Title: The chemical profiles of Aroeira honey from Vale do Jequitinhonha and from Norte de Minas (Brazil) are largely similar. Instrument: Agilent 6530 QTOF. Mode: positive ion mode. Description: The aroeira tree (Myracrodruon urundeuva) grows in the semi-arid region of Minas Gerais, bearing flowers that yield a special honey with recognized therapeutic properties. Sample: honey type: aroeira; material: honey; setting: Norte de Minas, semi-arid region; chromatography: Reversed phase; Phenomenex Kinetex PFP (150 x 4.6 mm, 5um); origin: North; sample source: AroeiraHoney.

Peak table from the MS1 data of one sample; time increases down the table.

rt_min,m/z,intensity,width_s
9.86,211.090,1.1e3,3
9.86,285.121,1.1e3,11
9.86,162.112,9.9e2,8
9.87,161.065,1.6e3,6
9.87,170.996,1.3e3,16
9.87,274.123,1.1e3,4
9.88,451.213,1.9e3,6
9.88,361.118,1.6e3,5
9.89,241.133,1.2e3,5
9.89,210.115,1.2e3,7
9.89,223.098,1.1e3,23
9.89,336.111,1.0e3,4
9.89,513.158,2.7e3,4
9.89,451.217,2.1e3,5
9.89,335.098,1.3e3,6
9.89,216.123,1.2e3,11
9.89,158.061,1.0e3,7
9.89,336.105,1.0e3,7
9.89,250.142,1.0e3,4
9.89,170.081,1.0e3,4
9.90,308.115,1.6e3,14
9.91,188.072,1.1e3,9
9.91,124.038,1.1e3,4
9.91,136.112,1.1e3,22
9.91,107.049,1.0e3,10
9.91,325.122,1.0e3,5
9.91,183.101,9.9e2,7
9.92,163.112,1.8e3,4
9.92,145.101,1.7e3,6
9.92,265.025,1.4e3,7
9.92,365.104,1.3e3,4
9.92,533.220,1.3e3,6
9.92,204.141,1.2e3,5
9.92,943.992,1.2e3,17
9.93,149.096,4.3e3,5
9.93,191.107,2.9e3,5
9.93,307.113,2.3e3,7
9.93,172.040,1.9e3,4
9.94,131.085,3.8e3,5
9.94,304.177,3.5e3,4
9.94,135.044,3.4e3,11
9.94,121.100,2.0e3,8
9.94,167.106,1.7e3,4
9.94,152.981,1.1e3,5
9.94,216.980,1.1e3,27
9.94,135.080,1.0e3,22
9.94,297.124,1.0e3,8
9.94,215.126,1.8e3,4
9.94,352.210,1.5e3,3
9.94,153.056,1.3e3,5
9.94,341.269,1.1e3,5
9.95,142.123,2.5e3,8
9.95,125.096,1.6e3,7
9.95,465.194,1.3e3,4
9.95,109.065,1.3e3,5
9.96,360.106,3.9e3,5
9.96,315.143,1.8e3,5
9.96,353.303,1.4e3,30
9.96,289.129,1.2e3,5
9.96,363.110,1.0e3,4
9.97,170.117,1.2e3,6
9.97,518.165,1.1e3,5
9.97,289.159,1.0e3,8
9.98,335.100,1.8e3,12
9.98,160.075,1.3e3,7
9.98,188.068,1.2e3,5
9.98,109.073,1.2e3,5
9.98,289.124,1.1e3,14
9.99,293.129,1.6e3,5
9.99,279.159,1.5e3,7
9.99,116.931,1.3e3,19
9.99,289.087,1.1e3,4
10.00,194.118,1.4e3,6
10.00,109.101,3.5e3,4
10.00,159.067,3.3e3,5
10.00,384.156,2.4e3,5
10.00,521.257,1.6e3,5
10.00,186.148,1.5e3,9
10.00,226.141,1.4e3,8
10.00,391.158,1.2e3,5
10.00,215.130,1.2e3,5
10.00,221.119,1.0e3,10
10.00,302.195,9.8e2,7
10.01,309.123,2.2e3,6
10.01,330.133,2.1e3,4
10.01,111.044,1.3e3,22
10.01,230.081,1.1e3,12
10.01,220.133,9.9e2,4
10.02,329.173,2.3e3,22
10.02,158.095,2.3e3,3
10.02,261.126,1.4e3,12
10.02,109.077,1.3e3,7
10.02,399.152,1.1e3,6
10.03,289.163,1.2e3,10
10.03,217.104,1.2e3,13
10.03,441.298,1.1e3,20
10.03,138.964,1.0e3,14
10.04,371.122,1.3e3,3
10.04,393.105,1.3e3,5
10.05,255.113,1.2e3,2
10.05,331.130,1.1e3,6
10.05,243.940,9.9e2,12
10.05,201.123,1.2e3,13
10.05,137.965,1.1e3,6
10.05,373.037,1.0e3,5
10.06,122.067,1.7e3,7
10.07,347.122,2.4e3,32
10.07,155.034,2.2e3,4
10.07,151.075,1.5e3,3
10.07,135.080,1.3e3,7
10.07,147.043,1.0e3,4
10.08,367.129,3.4e3,5
10.08,363.198,2.8e3,5
10.08,151.112,2.0e3,5
10.08,315.157,1.7e3,8
10.08,333.182,1.6e3,5
10.08,211.091,1.5e3,8
10.08,133.101,1.1e3,8
10.09,255.109,2.9e3,3
10.10,206.081,2.9e3,5
10.10,127.038,2.3e3,5
10.10,261.052,1.3e3,4
10.10,413.065,1.1e3,5
10.10,194.081,4.7e3,4
10.10,383.099,4.3e3,4
10.10,146.060,1.9e3,11
10.10,133.064,1.7e3,8
10.10,109.028,1.5e3,8
10.10,160.076,1.4e3,6
10.10,259.151,1.3e3,12
10.10,343.134,1.2e3,10
10.10,321.123,1.1e3,4
10.10,185.073,1.1e3,4
10.11,367.077,3.7e3,8
10.11,300.123,3.3e3,4
10.11,150.091,2.8e3,4
10.11,132.044,2.6e3,12
10.11,136.076,2.5e3,4
10.11,423.086,2.4e3,3
10.11,231.077,2.0e3,5
10.11,176.071,1.8e3,3
10.11,107.048,1.2e3,6
10.12,148.075,2.9e3,6
10.12,333.186,2.2e3,15
10.12,254.118,2.0e3,4
10.12,103.054,1.7e3,6
10.12,360.166,1.1e3,5
10.13,232.028,1.4e3,4
10.14,314.128,2.7e3,5
10.14,459.279,2.1e3,4
10.14,245.128,1.2e3,4
10.14,368.079,9.9e2,7
10.14,188.037,9.8e2,4
10.15,476.306,2.4e3,4
10.15,197.071,1.1e3,7
10.16,261.122,1.6e3,8
10.16,425.171,1.4e3,5
10.16,289.125,1.2e3,10
10.16,134.894,1.2e3,15
10.16,112.074,1.1e3,3
10.16,324.110,1.0e3,5
10.16,216.123,1.0e3,4
10.16,109.065,2.2e3,6
10.16,279.158,1.3e3,7
10.16,257.131,1.1e3,6
10.16,331.137,1.1e3,3
10.16,128.143,1.0e3,25
10.17,381.145,3.0e3,78
10.17,162.091,2.7e3,5
10.17,211.029,2.7e3,4
10.17,159.010,1.5e3,4
10.17,200.107,1.4e3,4
10.17,307.109,1.0e3,6
10.18,455.182,3.9e3,5
10.18,180.102,2.9e3,4
10.18,227.110,2.6e3,8
10.18,308.110,1.3e3,8
10.18,195.055,1.0e3,6
10.19,372.168,2.4e3,7
10.19,134.060,1.9e3,5
10.19,329.170,1.6e3,9
10.19,495.242,1.6e3,3
10.19,149.057,1.6e3,4
10.19,211.086,1.5e3,5
10.19,414.166,1.2e3,4
10.19,171.091,1.1e3,5
10.19,138.095,1.1e3,3
10.20,353.149,1.5e3,8
10.20,213.072,1.5e3,3
10.20,363.115,1.2e3,10
10.21,137.060,1.6e3,10
10.21,167.065,1.0e3,6
10.21,477.824,1.0e3,22
10.21,209.153,1.7e3,4
10.21,150.127,1.4e3,12
10.21,125.096,1.3e3,7
10.22,274.106,1.4e3,4
10.22,249.146,1.3e3,4
10.23,259.152,1.5e3,3
10.23,361.121,1.1e3,4
10.24,420.156,3.8e3,4
10.24,261.126,1.7e3,20
10.24,303.146,1.3e3,8
10.24,169.074,1.0e3,9
10.25,315.155,2.9e3,11
10.25,167.033,1.7e3,15
10.25,262.109,1.5e3,20
10.25,153.128,1.2e3,4
10.26,269.129,3.0e3,3
10.26,149.061,1.7e3,5
10.26,123.115,1.7e3,7
10.26,353.300,1.5e3,9
10.26,215.126,1.3e3,15
10.27,348.107,2.4e3,20
10.27,323.139,1.8e3,4
10.27,293.128,1.8e3,4
10.27,297.098,1.7e3,7
10.27,165.053,1.4e3,4
10.27,325.269,1.1e3,17
10.27,126.950,1.1e3,4
10.27,439.187,3.0e3,5
10.27,153.134,1.2e3,8
10.28,189.127,3.2e3,4
10.28,159.067,2.8e3,5
10.28,309.101,2.1e3,4
10.28,109.065,1.3e3,8
10.28,306.113,1.2e3,3
10.28,185.109,1.0e3,7
10.29,119.085,4.5e3,4
10.29,161.132,2.7e3,4
10.29,165.127,2.7e3,4
10.29,147.116,2.4e3,4
10.29,135.116,2.4e3,5
10.29,416.250,1.8e3,3
10.29,248.133,1.6e3,3
10.29,133.101,1.3e3,3
10.30,107.085,3.1e3,4
10.30,565.282,2.5e3,5
10.30,388.133,1.5e3,39
10.30,399.218,1.3e3,3
10.30,179.144,1.3e3,5
10.31,308.113,2.0e3,12
10.31,265.023,1.7e3,19
10.31,369.145,1.2e3,7
10.31,288.085,1.0e3,3
10.32,135.044,4.4e3,10
10.32,335.101,1.9e3,11
10.32,197.069,1.6e3,5
10.32,270.114,1.5e3,5
10.32,327.135,1.1e3,12
10.32,356.111,4.4e3,4
10.32,288.123,3.7e3,5
10.32,227.104,2.5e3,3
10.32,348.132,1.8e3,6
10.32,258.110,1.1e3,3
10.32,382.146,1.0e3,18
10.33,122.069,1.5e3,5
10.34,391.284,2.6e3,51
10.35,367.129,3.6e3,5
10.35,112.955,1.5e3,71
10.35,114.091,1.3e3,26
10.35,279.158,1.2e3,4
10.36,347.084,2.7e3,53
10.36,241.105,2.0e3,3
10.36,361.139,1.3e3,5
10.36,137.060,1.2e3,6
10.36,217.106,1.0e3,22
10.37,317.121,1.5e3,13
10.37,435.181,1.4e3,4
10.37,137.095,1.2e3,9
10.37,144.081,9.9e2,7
10.37,349.098,2.2e3,3
10.37,216.978,1.1e3,8
10.37,477.822,1.1e3,27
10.38,273.130,1.4e3,4
10.38,293.130,1.0e3,3
10.39,129.103,1.5e3,4
10.39,365.107,1.2e3,12
10.40,149.096,4.5e3,6
10.40,119.085,2.0e3,6
10.40,363.112,1.4e3,8
10.40,179.068,1.2e3,4
10.41,121.029,2.7e3,7
10.41,165.127,2.5e3,4
10.41,303.146,1.7e3,8
10.41,147.116,1.6e3,8
10.41,307.110,1.2e3,12
10.41,579.292,1.1e3,10
10.42,297.240,2.9e3,20
10.42,207.099,2.3e3,5
10.42,309.098,1.7e3,7
10.42,245.078,1.4e3,9
10.42,287.112,1.3e3,7
10.42,330.177,1.1e3,4
10.42,313.176,1.1e3,6
10.42,147.079,9.9e2,10
10.43,284.222,4.4e3,4
10.43,315.156,2.7e3,15
10.43,121.100,2.7e3,4
10.43,167.106,1.2e3,5
10.43,311.140,1.1e3,7
10.43,249.109,1.0e3,13
10.43,503.305,2.1e3,3
10.43,520.332,2.0e3,6
10.43,133.099,1.6e3,7
10.43,109.068,1.3e3,5
10.44,185.071,2.4e3,4
10.44,131.085,1.6e3,10
10.44,179.055,1.6e3,4
10.44,194.116,1.4e3,9
10.44,159.081,1.1e3,5
10.45,351.169,2.0e3,7
10.45,219.059,1.9e3,6
10.45,943.994,1.7e3,7
10.45,293.099,1.5e3,5
10.45,267.115,1.5e3,11
10.45,235.026,1.4e3,8
10.45,289.154,1.1e3,10
10.45,407.224,1.0e3,3
10.45,313.172,1.0e3,8
10.45,497.189,1.0e3,5
10.46,123.116,4.0e3,6
10.46,195.032,3.2e3,6
10.46,189.127,3.1e3,7
10.46,200.060,2.2e3,13
10.46,312.166,2.2e3,5
10.46,263.126,1.9e3,4
10.46,343.173,1.8e3,4
10.46,273.100,1.8e3,7
10.46,124.992,1.4e3,9
10.46,111.084,1.2e3,7
10.46,441.205,1.1e3,4
10.47,371.155,2.1e3,4
10.47,287.111,2.0e3,11
10.47,229.015,1.9e3,6
10.47,365.098,1.5e3,4
10.47,393.107,1.4e3,4
10.47,111.080,1.4e3,5
10.47,139.074,1.2e3,10
10.47,339.137,1.0e3,7
10.48,211.005,1.8e3,6
10.48,186.146,1.0e3,6
10.48,170.996,1.0e3,15
10.48,508.182,9.9e2,3
10.48,167.059,1.7e3,8
10.48,393.111,1.5e3,4
10.48,139.006,1.3e3,8
10.48,539.269,1.2e3,4
10.49,138.089,1.9e3,11
10.49,184.088,1.6e3,8
10.49,441.299,1.1e3,23
10.49,365.109,1.0e3,5
10.50,201.123,1.2e3,16
10.50,317.122,1.1e3,4
10.51,329.172,2.8e3,36
10.51,374.198,1.5e3,6
10.51,273.183,1.2e3,15
10.51,215.125,1.0e3,10
10.52,249.145,1.6e3,7
10.52,186.149,1.1e3,9
10.53,355.128,2.4e3,5
10.53,209.153,2.0e3,5
10.53,149.059,1.7e3,5
10.54,197.049,3.3e3,6
10.54,261.046,1.3e3,8
10.54,473.828,1.1e3,23
10.54,167.035,1.9e3,12
10.54,125.095,1.4e3,7
10.54,109.069,1.0e3,4
10.55,128.951,2.4e3,17
10.55,150.127,1.0e3,8
10.56,118.086,2.9e3,123
10.56,199.064,2.6e3,5
10.56,217.105,2.0e3,5
10.56,126.966,1.4e3,5
10.56,303.142,1.3e3,5
10.57,311.104,2.0e3,5
10.57,317.117,1.6e3,11
10.57,369.148,1.2e3,6
10.57,239.124,1.0e3,6
10.58,609.310,2.4e3,5
10.58,307.114,1.1e3,3
10.58,130.066,1.0e3,7
10.59,477.201,3.6e3,5
10.59,267.115,2.2e3,6
10.59,155.070,1.4e3,5
10.59,313.177,1.1e3,11
10.59,216.979,1.0e3,8
10.59,159.083,1.0e3,6
10.59,173.080,3.2e3,7
10.59,281.093,2.1e3,5
10.59,111.043,1.8e3,10
10.59,303.178,1.7e3,7
10.59,318.158,1.0e3,9
10.60,353.301,1.5e3,57
10.60,369.060,1.0e3,6
10.61,148.076,1.2e3,3
10.61,210.123,1.1e3,3
10.61,325.271,1.1e3,6
10.62,339.134,4.4e3,5
